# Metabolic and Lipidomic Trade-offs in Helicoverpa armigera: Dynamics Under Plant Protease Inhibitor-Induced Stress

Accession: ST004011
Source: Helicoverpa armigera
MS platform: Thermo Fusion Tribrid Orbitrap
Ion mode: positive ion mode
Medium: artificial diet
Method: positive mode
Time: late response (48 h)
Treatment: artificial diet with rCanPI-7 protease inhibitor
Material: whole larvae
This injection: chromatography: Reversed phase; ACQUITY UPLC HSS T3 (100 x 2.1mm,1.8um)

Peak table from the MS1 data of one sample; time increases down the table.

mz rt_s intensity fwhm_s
312.3239 201 3.7e5 16
1078.7031 201 3.2e5 7
522.4137 201 2.8e5 14
990.6505 203 9.9e5 16
293.2454 203 8.2e5 17
1034.1650 203 2.9e5 7
1035.6799 203 2.7e5 10
1042.1476 203 2.7e5 12
344.3133 203 2.6e5 20
480.3316 203 2.5e5 9
295.2247 203 1.2e5 12
522.3160 204 9.8e5 20
526.3539 204 8.1e5 16
1024.1337 204 5.9e5 16
514.3740 204 3.7e5 9
499.3463 204 2.5e5 12
844.5286 204 1.7e5 9
1039.6025 204 1.6e5 7
504.8432 206 1.0e6 14
981.5853 206 4.4e5 12
548.8704 206 3.9e5 20
1055.6468 206 3.8e5 9
1034.6199 206 2.4e5 9
346.3291 206 1.7e5 20
446.1170 206 1.6e5 11
482.3286 208 1.3e6 12
1047.1455 208 6.3e5 5
1045.6160 208 6.2e5 9
492.3597 208 6.1e5 16
468.3864 210 9.8e5 14
433.3004 210 7.7e5 7
444.3656 210 3.1e5 11
470.3479 211 1.1e6 12
947.6285 211 8.7e5 16
910.6346 211 8.0e5 14
917.5804 211 7.8e5 9
878.6357 213 1.4e6 14
967.5941 213 7.1e5 15
424.3603 213 5.7e5 17
460.3161 213 4.9e5 19
